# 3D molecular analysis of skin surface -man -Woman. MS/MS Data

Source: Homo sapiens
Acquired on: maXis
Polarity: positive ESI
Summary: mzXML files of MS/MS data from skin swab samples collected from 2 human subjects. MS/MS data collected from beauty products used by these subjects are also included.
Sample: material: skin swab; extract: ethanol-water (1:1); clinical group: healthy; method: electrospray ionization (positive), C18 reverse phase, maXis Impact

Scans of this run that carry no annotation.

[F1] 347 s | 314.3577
1. 296.292 [999]
2. 294.213 [532]
3. 297.296 [447]
4. 296.323 [322]
5. 208.942 [283]
6. 299.177 [263]
7. 205.887 [256]
8. 295.235 [243]
9. 265.296 [237]
10. 271.903 [237]

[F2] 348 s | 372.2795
1. 162.022 [999]
2. 235.907 [711]
3. 268.261 [567]
4. 302.210 [505]
5. 257.152 [453]
6. 140.997 [432]
7. 288.162 [432]
8. 349.038 [432]
9. 315.951 [412]
10. 269.261 [402]

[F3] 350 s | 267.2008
1. 98.983 [999]
2. 106.145 [851]
3. 95.973 [832]
4. 123.113 [777]
5. 137.069 [777]
6. 186.056 [740]
7. 222.107 [536]
8. 154.958 [518]
9. 210.111 [463]

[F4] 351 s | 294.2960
1. 160.133 [999]
2. 175.109 [349]
3. 151.103 [301]
4. 142.119 [287]
5. 266.210 [274]
6. 140.119 [267]
7. 165.125 [267]
8. 163.116 [260]
9. 117.871 [212]
10. 149.136 [198]

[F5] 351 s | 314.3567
1. 296.291 [999]
2. 119.093 [752]
3. 258.110 [715]
4. 152.064 [679]
5. 294.213 [679]
6. 257.187 [666]
7. 312.280 [654]
8. 223.048 [605]
9. 240.073 [568]
10. 251.188 [568]

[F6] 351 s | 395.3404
1. 393.204 [999]
2. 270.972 [594]
3. 268.253 [582]
4. 353.281 [582]
5. 135.011 [557]
6. 211.099 [557]
7. 393.366 [557]
8. 393.287 [544]
9. 122.058 [519]
10. 251.974 [506]

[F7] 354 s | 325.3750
1. 281.294 [999]
2. 285.276 [900]
3. 126.141 [604]
4. 197.164 [571]
5. 135.001 [516]
6. 267.270 [505]
7. 181.168 [483]
8. 211.186 [483]
9. 125.111 [461]
10. 142.939 [428]

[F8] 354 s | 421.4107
1. 296.297 [999]
2. 363.339 [870]
3. 401.128 [705]
4. 364.223 [670]
5. 419.211 [658]
6. 318.286 [540]
7. 380.232 [540]
8. 382.151 [540]
9. 295.200 [529]
10. 418.742 [505]

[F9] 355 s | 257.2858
1. 237.220 [999]
2. 219.155 [985]
3. 160.030 [780]
4. 234.790 [711]
5. 199.152 [698]
6. 255.282 [643]
7. 228.156 [616]
8. 76.102 [602]
9. 149.131 [602]
10. 229.194 [602]

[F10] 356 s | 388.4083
1. 269.247 [999]
2. 217.129 [720]
3. 190.056 [627]
4. 355.994 [627]
5. 368.179 [522]
6. 386.333 [522]
7. 197.049 [511]
8. 382.062 [488]
9. 175.014 [476]
10. 383.740 [441]

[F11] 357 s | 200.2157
1. 126.090 [999]
2. 198.123 [962]
3. 156.134 [905]
4. 168.138 [905]
5. 142.121 [792]
6. 183.092 [698]
7. 169.079 [660]
8. 158.952 [603]
9. 142.982 [528]
10. 168.058 [151]

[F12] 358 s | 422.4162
1. 363.331 [999]
2. 296.299 [611]
3. 320.296 [611]
4. 323.083 [588]
5. 215.052 [576]
6. 420.678 [576]
7. 258.129 [564]
8. 306.114 [529]
9. 363.122 [529]
10. 195.121 [517]

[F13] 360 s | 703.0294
1. 701.410 [999]
2. 502.806 [927]
3. 134.096 [767]
4. 212.115 [767]
5. 599.339 [753]
6. 166.090 [739]
7. 701.346 [724]
8. 387.252 [710]
9. 699.929 [710]
10. 337.172 [681]

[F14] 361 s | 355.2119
1. 313.181 [999]
2. 142.937 [841]
3. 296.290 [717]
4. 263.231 [565]
5. 353.309 [489]
6. 353.255 [414]
7. 353.165 [400]
8. 347.255 [345]
9. 255.810 [338]
10. 163.154 [331]

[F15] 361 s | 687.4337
1. 355.150 [999]
2. 685.405 [449]
3. 684.322 [375]
4. 217.108 [312]
5. 326.184 [296]
6. 409.319 [285]
7. 415.219 [285]
8. 82.078 [275]
9. 590.765 [259]
10. 594.942 [259]

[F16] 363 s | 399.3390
1. 296.294 [999]
2. 356.149 [175]
3. 198.089 [127]
4. 336.245 [122]
5. 208.855 [115]
6. 201.089 [113]
7. 357.153 [111]
8. 178.089 [104]
9. 378.174 [104]
10. 307.686 [100]

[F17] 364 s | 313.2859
1. 298.272 [999]
2. 271.266 [606]
3. 106.101 [571]
4. 160.015 [559]
5. 248.959 [559]
6. 106.086 [535]
7. 211.102 [476]
8. 224.170 [476]
9. 115.954 [440]
10. 272.100 [440]

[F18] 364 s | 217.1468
1. 105.071 [999]
2. 114.070 [840]
3. 112.988 [749]
4. 158.959 [704]

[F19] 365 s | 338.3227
1. 275.102 [999]
2. 279.153 [913]
3. 132.988 [741]
4. 282.893 [723]
5. 293.019 [672]
6. 228.839 [620]
7. 291.951 [551]
8. 132.965 [482]
9. 86.030 [465]
10. 338.323 [448]

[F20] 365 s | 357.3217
1. 355.155 [999]
2. 295.245 [320]
3. 267.022 [296]
4. 322.286 [285]
5. 342.319 [285]
6. 314.188 [273]
7. 142.936 [250]
8. 111.118 [238]
9. 335.249 [238]
10. 355.203 [238]

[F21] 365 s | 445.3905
1. 384.157 [999]
2. 387.127 [760]
3. 289.176 [661]
4. 206.124 [633]
5. 143.022 [605]
6. 349.097 [591]
7. 243.930 [577]
8. 322.311 [577]
9. 294.032 [563]
10. 236.993 [549]

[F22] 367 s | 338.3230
1. 226.078 [999]
2. 288.993 [966]
3. 336.216 [766]
4. 172.893 [716]
5. 305.140 [682]
6. 224.102 [666]
7. 204.040 [599]
8. 270.978 [466]
9. 319.957 [466]
10. 303.293 [433]

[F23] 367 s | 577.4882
1. 199.124 [999]
2. 279.822 [589]
3. 575.600 [538]
4. 515.984 [521]
5. 575.385 [478]
6. 218.892 [427]
7. 170.017 [418]
8. 556.144 [401]
9. 133.087 [393]
10. 301.204 [367]

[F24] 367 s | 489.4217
1. 487.797 [999]
2. 174.033 [962]
3. 407.173 [869]
4. 190.957 [851]
5. 125.095 [832]
6. 410.255 [814]
7. 97.025 [777]
8. 271.149 [777]
9. 408.173 [777]
10. 428.325 [758]

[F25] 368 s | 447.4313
1. 445.313 [999]
2. 445.785 [746]
3. 253.122 [683]
4. 293.163 [670]
5. 398.319 [658]
6. 382.089 [594]
7. 126.052 [569]
8. 270.985 [556]
9. 243.166 [544]
10. 345.160 [531]

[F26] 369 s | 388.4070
1. 386.274 [999]
2. 372.169 [645]
3. 367.138 [619]
4. 196.142 [607]
5. 328.943 [607]
6. 269.118 [594]
7. 132.101 [581]
8. 386.188 [581]
9. 326.253 [493]
10. 134.999 [468]

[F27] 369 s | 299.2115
1. 257.249 [999]
2. 211.108 [763]
3. 260.135 [680]
4. 141.129 [666]
5. 210.186 [652]
6. 256.164 [583]
7. 125.093 [555]
8. 167.146 [555]
9. 203.180 [555]
10. 242.125 [555]

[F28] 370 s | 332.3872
1. 119.086 [999]
2. 291.197 [931]
3. 313.181 [881]
4. 277.305 [863]
5. 91.053 [779]
6. 313.307 [762]
7. 74.886 [745]
8. 117.049 [745]
9. 135.005 [711]
10. 285.086 [711]

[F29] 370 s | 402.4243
1. 283.261 [999]
2. 297.299 [510]
3. 355.173 [247]
4. 284.268 [221]
5. 226.950 [187]
6. 343.919 [179]
7. 317.198 [174]
8. 337.173 [170]
9. 268.136 [162]
10. 222.802 [157]

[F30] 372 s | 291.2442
1. 160.133 [999]
2. 272.235 [545]
3. 258.015 [472]
4. 142.123 [381]
5. 178.970 [372]
6. 175.866 [363]
7. 149.024 [345]
8. 289.221 [345]
9. 231.984 [327]
10. 273.215 [327]

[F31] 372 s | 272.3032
1. 254.250 [999]
2. 255.231 [934]
3. 201.033 [407]
4. 120.142 [379]
5. 264.816 [379]
6. 186.080 [370]
7. 109.103 [342]
8. 211.206 [287]
9. 256.228 [241]
10. 211.030 [204]

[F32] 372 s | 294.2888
1. 160.136 [999]
2. 202.163 [282]
3. 106.917 [271]
4. 179.145 [271]
5. 193.141 [254]
6. 86.073 [237]
7. 256.741 [169]
8. 292.179 [164]
9. 177.071 [85]
10. 226.057 [73]

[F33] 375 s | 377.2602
1. 297.239 [999]
2. 298.243 [162]
3. 334.863 [54]
4. 377.262 [49]
5. 80.047 [44]
6. 193.055 [44]
7. 265.146 [44]
8. 154.881 [43]
9. 230.900 [43]
10. 286.799 [43]

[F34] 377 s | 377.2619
1. 297.237 [999]
2. 375.131 [214]
3. 369.701 [189]
4. 334.161 [185]
5. 326.961 [167]
6. 295.693 [156]
7. 298.247 [145]
8. 195.112 [138]
9. 359.201 [138]
10. 264.295 [131]

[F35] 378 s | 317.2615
1. 315.223 [999]
2. 166.987 [339]
3. 141.922 [315]
4. 287.966 [310]
5. 128.118 [298]
6. 187.042 [240]
7. 315.308 [158]
8. 116.040 [105]
9. 137.158 [105]
10. 274.132 [88]

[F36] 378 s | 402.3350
1. 283.259 [999]
2. 400.188 [816]
3. 140.036 [764]
4. 218.960 [571]
5. 160.958 [540]
6. 309.172 [500]
7. 307.184 [489]
8. 78.016 [479]
9. 126.103 [479]
10. 95.085 [469]

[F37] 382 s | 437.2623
1. 223.133 [999]
2. 225.153 [741]
3. 244.163 [623]
4. 341.268 [602]
5. 421.236 [591]
6. 241.153 [548]
7. 252.119 [548]
8. 243.159 [515]
9. 269.174 [515]
10. 130.942 [483]

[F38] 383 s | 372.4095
1. 283.260 [999]
2. 355.285 [535]
3. 329.164 [371]
4. 345.933 [350]
5. 310.314 [328]
6. 313.336 [328]
7. 359.005 [328]
8. 235.889 [314]
9. 311.117 [307]
10. 366.113 [307]

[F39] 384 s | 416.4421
1. 297.280 [999]
2. 333.140 [695]
3. 327.800 [673]
4. 414.222 [565]
5. 107.090 [532]
6. 402.716 [511]
7. 257.177 [489]
8. 289.095 [467]
9. 154.938 [456]
10. 373.168 [456]

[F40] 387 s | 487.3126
1. 254.142 [999]
2. 407.338 [939]
3. 319.118 [850]
4. 314.033 [835]
5. 339.787 [835]
6. 141.929 [760]
7. 485.295 [745]
8. 419.268 [730]
9. 239.155 [716]
10. 391.187 [716]

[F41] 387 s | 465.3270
1. 385.290 [999]
2. 386.293 [316]
3. 431.271 [130]
4. 463.303 [126]
5. 427.210 [116]
6. 187.129 [114]
7. 227.213 [109]
8. 212.863 [107]
9. 238.180 [107]
10. 385.024 [107]

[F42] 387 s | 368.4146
1. 327.200 [999]
2. 328.193 [985]
3. 125.133 [826]
4. 221.974 [782]
5. 351.345 [738]
6. 301.142 [695]
7. 142.936 [622]
8. 365.888 [622]
9. 365.143 [579]
10. 301.069 [550]

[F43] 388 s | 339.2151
1. 142.939 [999]
2. 337.098 [804]
3. 337.154 [758]
4. 200.988 [643]
5. 207.775 [620]
6. 296.138 [586]
7. 255.108 [540]
8. 257.098 [471]
9. 301.137 [471]
10. 102.064 [459]

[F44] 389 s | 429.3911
1. 309.275 [999]
2. 231.835 [422]
3. 307.194 [375]
4. 310.282 [355]
5. 227.195 [322]
6. 324.314 [309]
7. 311.281 [282]
8. 407.674 [282]
9. 326.188 [275]
10. 339.163 [268]

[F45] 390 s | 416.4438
1. 351.158 [999]
2. 147.845 [703]
3. 395.223 [648]
4. 389.173 [637]
5. 298.283 [615]
6. 373.156 [571]
7. 349.242 [549]
8. 334.150 [538]
9. 352.145 [527]
10. 147.118 [516]

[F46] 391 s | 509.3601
1. 429.316 [999]
2. 507.302 [148]
3. 430.316 [127]
4. 507.800 [112]
5. 472.280 [110]
6. 227.198 [109]
7. 364.207 [65]
8. 151.147 [63]
9. 494.252 [63]
10. 316.258 [62]

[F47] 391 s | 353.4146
1. 331.305 [999]
2. 332.293 [878]
3. 198.964 [861]
4. 101.867 [826]
5. 333.255 [826]
6. 111.071 [809]
7. 221.141 [775]
8. 327.108 [758]
9. 291.240 [706]
10. 297.169 [689]

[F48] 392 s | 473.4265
1. 451.238 [999]
2. 199.133 [960]
3. 181.073 [941]
4. 413.271 [922]
5. 470.280 [922]
6. 433.253 [903]
7. 301.135 [884]
8. 358.940 [884]
9. 168.104 [864]
10. 251.162 [864]

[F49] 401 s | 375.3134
1. 329.730 [999]
2. 220.086 [940]
3. 314.132 [882]
4. 140.037 [803]
5. 373.763 [803]
6. 321.229 [784]
7. 327.159 [764]
8. 77.946 [745]
9. 162.068 [725]
10. 332.239 [725]

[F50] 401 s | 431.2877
1. 429.317 [999]
2. 429.171 [881]
3. 145.021 [823]
4. 398.736 [794]
5. 429.370 [794]
6. 226.949 [735]
7. 210.114 [720]
8. 324.318 [720]
9. 380.239 [720]
10. 362.864 [676]

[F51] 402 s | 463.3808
1. 268.009 [999]
2. 379.111 [999]
3. 310.008 [886]
4. 173.873 [854]
5. 429.718 [854]
6. 155.104 [822]
7. 424.791 [822]
8. 250.189 [789]
9. 326.972 [789]
10. 431.291 [789]

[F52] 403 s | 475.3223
1. 424.270 [999]
2. 239.059 [905]
3. 375.135 [829]
4. 381.976 [829]
5. 259.156 [810]
6. 324.931 [772]
7. 413.194 [754]
8. 435.222 [754]
9. 473.436 [754]
10. 184.890 [735]

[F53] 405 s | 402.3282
1. 399.264 [999]
2. 195.126 [982]
3. 201.888 [948]
4. 400.255 [864]
5. 283.266 [830]
6. 293.288 [745]
7. 391.273 [728]
8. 400.729 [711]
9. 163.060 [694]
10. 400.323 [694]

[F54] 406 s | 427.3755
1. 311.295 [999]
2. 425.289 [257]
3. 139.115 [212]
4. 394.748 [162]
5. 379.196 [146]
6. 425.771 [146]
7. 424.773 [143]
8. 427.372 [136]
9. 113.130 [133]
10. 189.056 [130]

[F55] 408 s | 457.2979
1. 142.939 [999]
2. 222.979 [977]
3. 455.742 [932]
4. 136.122 [910]
5. 289.138 [866]
6. 377.350 [866]
7. 286.158 [821]
8. 324.174 [799]
9. 104.948 [732]
10. 377.269 [732]

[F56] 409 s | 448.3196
1. 413.173 [999]
2. 146.091 [857]
3. 201.134 [820]
4. 377.860 [767]
5. 175.965 [714]
6. 315.003 [714]
7. 446.279 [678]
8. 241.879 [642]
9. 134.999 [607]
10. 287.152 [607]

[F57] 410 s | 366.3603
1. 178.908 [999]
2. 239.884 [999]
3. 364.249 [906]
4. 301.058 [883]
5. 301.172 [860]
6. 141.053 [813]
7. 124.091 [790]
8. 319.028 [697]
9. 298.966 [465]
10. 345.410 [418]

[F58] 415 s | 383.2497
1. 325.193 [999]
2. 273.984 [570]
3. 145.040 [440]
4. 326.910 [440]
5. 361.785 [440]
6. 321.728 [410]
7. 381.299 [400]
8. 341.226 [390]
9. 372.760 [380]
10. 142.934 [370]

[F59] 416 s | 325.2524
1. 323.269 [999]
2. 285.275 [578]
3. 269.134 [557]
4. 242.738 [400]
5. 137.160 [392]
6. 177.160 [392]
7. 103.077 [385]
8. 182.079 [385]
9. 122.141 [371]
10. 299.124 [371]

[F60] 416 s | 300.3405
1. 283.259 [999]
2. 239.239 [796]
3. 243.113 [539]
4. 123.115 [442]
5. 207.173 [398]
6. 189.108 [380]
7. 150.934 [363]
8. 298.223 [345]
9. 229.074 [301]
10. 284.256 [301]

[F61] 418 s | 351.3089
1. 276.341 [999]
2. 160.131 [924]
3. 349.201 [811]
4. 349.718 [811]
5. 259.173 [791]
6. 224.072 [716]
7. 279.037 [678]
8. 340.201 [622]
9. 159.987 [603]
10. 331.224 [603]

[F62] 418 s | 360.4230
1. 91.057 [999]
2. 268.297 [950]
3. 313.776 [934]
4. 260.080 [868]
5. 231.142 [786]
6. 343.247 [720]
7. 315.191 [655]
8. 358.239 [655]
9. 226.943 [638]
10. 346.673 [638]

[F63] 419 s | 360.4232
1. 315.193 [999]
2. 299.892 [908]
3. 119.086 [833]
4. 91.057 [742]
5. 133.107 [666]
6. 321.218 [651]
7. 341.312 [651]
8. 299.190 [636]
9. 268.289 [606]
10. 196.022 [591]

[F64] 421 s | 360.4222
1. 117.073 [999]
2. 299.132 [864]
3. 295.190 [830]
4. 332.686 [779]
5. 268.292 [762]
6. 305.822 [762]
7. 334.834 [711]
8. 274.702 [694]
9. 91.057 [576]
10. 248.241 [559]

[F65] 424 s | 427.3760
1. 311.329 [999]
2. 401.709 [948]
3. 386.170 [846]
4. 133.091 [830]
5. 232.089 [813]
6. 235.198 [796]
7. 425.331 [745]
8. 127.009 [694]
9. 425.163 [694]
10. 216.994 [677]

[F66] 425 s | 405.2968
1. 325.268 [999]
2. 326.274 [145]
3. 307.682 [101]
4. 262.154 [99]
5. 111.122 [95]
6. 385.284 [95]
7. 405.299 [83]
8. 135.001 [79]
9. 314.279 [79]
10. 174.025 [77]

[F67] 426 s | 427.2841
1. 142.939 [999]
2. 102.069 [458]
3. 307.148 [408]
4. 409.306 [391]
5. 140.065 [383]
6. 144.937 [375]
7. 425.359 [366]
8. 317.214 [350]
9. 123.113 [341]
10. 338.872 [325]

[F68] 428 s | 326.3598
1. 309.288 [999]
2. 285.280 [886]
3. 296.171 [774]
4. 78.000 [612]
5. 185.190 [612]
6. 284.091 [574]
7. 109.100 [537]
8. 307.263 [524]
9. 279.265 [500]
10. 308.289 [500]

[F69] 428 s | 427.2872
1. 147.125 [999]
2. 310.329 [931]
3. 387.247 [881]
4. 151.117 [864]
5. 383.162 [813]
6. 425.347 [779]
7. 311.291 [762]
8. 135.003 [728]
9. 425.232 [711]
10. 115.971 [644]

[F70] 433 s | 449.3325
1. 369.295 [999]
2. 370.304 [221]
3. 314.353 [62]
4. 446.414 [56]
5. 324.055 [55]
6. 363.971 [55]
7. 250.081 [54]
8. 257.847 [50]
9. 270.100 [50]
10. 243.938 [48]

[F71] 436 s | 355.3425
1. 338.340 [999]
2. 313.290 [797]
3. 245.214 [524]
4. 267.272 [467]
5. 262.285 [403]
6. 331.301 [395]
7. 179.179 [362]
8. 254.249 [346]
9. 246.219 [330]
10. 263.246 [322]

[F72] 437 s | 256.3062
1. 194.126 [999]
2. 224.273 [979]
3. 238.225 [749]
4. 142.119 [646]

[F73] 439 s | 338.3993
1. 321.311 [999]
2. 111.124 [644]
3. 303.299 [599]
4. 226.215 [566]
5. 237.145 [566]
6. 269.267 [533]
7. 195.176 [510]
8. 212.206 [500]
9. 323.067 [500]
10. 112.122 [466]

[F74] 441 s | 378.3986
1. 362.905 [999]
2. 364.044 [979]
3. 318.271 [881]
4. 334.200 [803]
5. 264.929 [783]
6. 246.113 [744]
7. 184.984 [725]
8. 293.189 [725]
9. 279.229 [705]
10. 337.190 [686]

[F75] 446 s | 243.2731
1. 125.099 [999]
2. 187.166 [846]
3. 220.865 [830]
4. 131.151 [779]
5. 143.038 [762]
6. 223.124 [711]
7. 241.180 [711]
8. 224.220 [677]
9. 111.115 [626]
10. 203.043 [576]

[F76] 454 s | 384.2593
1. 170.998 [999]
2. 319.020 [924]
3. 210.997 [811]
4. 382.270 [811]
5. 364.407 [791]
6. 293.172 [754]
7. 368.392 [716]
8. 277.906 [641]
9. 302.146 [622]
10. 365.327 [622]

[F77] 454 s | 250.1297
1. 121.028 [999]
2. 232.073 [532]
3. 151.059 [368]
4. 204.075 [361]
5. 231.219 [329]
6. 240.155 [322]
7. 117.933 [296]
8. 204.011 [289]
9. 207.135 [283]
10. 208.067 [276]

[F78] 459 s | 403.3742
1. 171.137 [999]
2. 172.142 [190]
3. 157.026 [101]
4. 115.100 [99]
5. 335.150 [80]
6. 101.059 [79]
7. 377.152 [73]
8. 171.090 [72]
9. 281.254 [72]
10. 277.198 [70]

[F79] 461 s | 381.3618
1. 379.188 [999]
2. 134.038 [888]
3. 381.356 [888]
4. 303.677 [833]
5. 325.203 [833]
6. 293.162 [777]
7. 323.225 [759]
8. 242.220 [722]
9. 136.162 [703]
10. 313.208 [703]

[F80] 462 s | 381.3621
1. 252.871 [999]
2. 379.333 [999]
3. 313.208 [793]
4. 314.996 [698]
5. 90.977 [682]
6. 339.159 [666]
7. 379.282 [618]
8. 244.069 [587]
9. 135.010 [571]
10. 334.167 [571]

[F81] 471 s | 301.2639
1. 258.251 [999]
2. 95.088 [492]
3. 78.904 [446]
4. 257.247 [415]
5. 185.009 [361]
6. 184.892 [354]
7. 239.228 [354]
8. 240.242 [354]
9. 241.035 [338]
10. 82.030 [307]

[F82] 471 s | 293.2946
1. 160.134 [999]
2. 161.138 [216]
3. 111.004 [117]
4. 263.983 [117]
5. 114.122 [114]
6. 155.027 [112]
7. 273.219 [112]
8. 80.079 [104]
9. 102.089 [104]
10. 132.153 [104]

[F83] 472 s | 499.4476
1. 469.312 [999]
2. 497.355 [913]
3. 494.853 [896]
4. 226.948 [862]
5. 119.083 [775]
6. 497.320 [689]
7. 463.317 [637]
8. 370.155 [620]
9. 439.307 [620]
10. 162.077 [534]

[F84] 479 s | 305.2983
1. 303.103 [999]
2. 285.172 [869]
3. 280.783 [833]
4. 188.984 [814]
5. 233.217 [722]
6. 194.112 [684]
7. 108.934 [648]
8. 242.269 [296]
9. 102.994 [259]

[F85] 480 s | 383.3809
1. 381.295 [999]
2. 250.178 [451]
3. 199.014 [442]
4. 201.032 [415]
5. 319.244 [380]
6. 338.348 [380]
7. 183.027 [362]
8. 225.222 [345]
9. 344.179 [345]
10. 381.236 [345]

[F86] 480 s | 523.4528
1. 521.343 [999]
2. 485.293 [829]
3. 338.096 [646]
4. 489.360 [585]
5. 239.236 [524]
6. 499.315 [512]
7. 465.315 [488]
8. 134.880 [475]
9. 311.297 [451]
10. 385.178 [451]

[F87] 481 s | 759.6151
1. 693.937 [999]
2. 757.479 [872]
3. 723.445 [661]
4. 757.777 [618]
5. 758.110 [593]
6. 715.965 [568]
7. 745.581 [550]
8. 757.446 [542]
9. 704.259 [533]
10. 738.420 [533]

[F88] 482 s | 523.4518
1. 499.961 [999]
2. 132.983 [950]
3. 268.307 [901]
4. 425.724 [901]
5. 142.936 [786]
6. 474.855 [770]
7. 499.307 [737]
8. 312.183 [721]
9. 489.801 [721]
10. 320.871 [672]

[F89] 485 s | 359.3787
1. 341.302 [999]
2. 342.305 [481]
3. 267.265 [355]
4. 341.257 [261]
5. 137.141 [243]
6. 279.913 [233]
7. 159.913 [210]
8. 269.273 [210]
9. 123.090 [205]
10. 149.816 [205]

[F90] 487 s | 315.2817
1. 313.204 [999]
2. 262.200 [784]
3. 311.191 [692]
4. 271.255 [645]
5. 166.900 [599]
6. 272.262 [584]
7. 157.939 [569]
8. 313.287 [553]
9. 313.245 [492]
10. 245.054 [476]

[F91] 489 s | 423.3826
1. 150.975 [999]
2. 158.966 [999]
3. 421.215 [958]
4. 383.243 [917]
5. 420.745 [917]
6. 269.932 [897]
7. 248.083 [877]
8. 367.166 [836]
9. 336.078 [775]
10. 384.190 [775]

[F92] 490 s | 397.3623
1. 311.378 [999]
2. 297.257 [978]
3. 328.232 [956]
4. 271.153 [850]
5. 381.313 [786]
6. 293.232 [765]
7. 258.025 [701]
8. 368.834 [701]
9. 378.733 [680]
10. 395.301 [659]

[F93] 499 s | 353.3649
1. 313.290 [999]
2. 351.221 [802]
3. 340.892 [788]
4. 218.184 [746]
5. 331.304 [718]
6. 338.329 [661]
7. 319.680 [647]
8. 351.145 [591]
9. 138.832 [563]
10. 147.088 [520]

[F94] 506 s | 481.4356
1. 468.551 [999]
2. 296.128 [911]
3. 173.080 [894]
4. 354.322 [841]
5. 454.270 [824]
6. 361.127 [806]
7. 243.095 [771]
8. 413.178 [771]
9. 414.826 [771]
10. 347.278 [754]

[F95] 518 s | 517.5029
1. 187.093 [999]
2. 313.311 [832]
3. 255.273 [679]
4. 488.346 [679]
5. 228.003 [615]
6. 314.333 [576]
7. 111.045 [563]
8. 118.094 [563]
9. 128.953 [563]
10. 430.931 [563]

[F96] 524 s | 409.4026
1. 270.977 [999]
2. 388.300 [759]
3. 343.908 [666]
4. 219.943 [653]
5. 301.899 [626]
6. 315.899 [626]
7. 135.000 [573]
8. 407.255 [573]
9. 284.909 [559]
10. 282.328 [533]

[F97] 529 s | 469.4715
1. 265.966 [999]
2. 267.049 [691]
3. 106.957 [629]
4. 239.217 [629]
5. 102.089 [617]
6. 238.101 [567]
7. 365.112 [567]
8. 466.343 [567]
9. 315.011 [543]
10. 261.739 [531]

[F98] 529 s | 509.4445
1. 507.332 [999]
2. 507.800 [599]
3. 315.004 [576]
4. 374.426 [576]
5. 441.254 [576]
6. 158.963 [541]
7. 225.137 [541]
8. 364.154 [541]
9. 448.469 [529]
10. 303.945 [505]

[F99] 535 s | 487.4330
1. 485.353 [999]
2. 352.901 [484]
3. 485.254 [469]
4. 226.975 [446]
5. 279.803 [400]
6. 107.083 [392]
7. 348.889 [376]
8. 386.158 [361]
9. 129.988 [353]
10. 450.740 [353]

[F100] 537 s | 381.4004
1. 362.326 [999]
2. 127.031 [827]
3. 279.070 [734]
4. 267.094 [703]
5. 157.803 [655]
6. 216.157 [640]
7. 226.953 [624]
8. 192.965 [609]
9. 198.003 [609]
10. 255.760 [609]
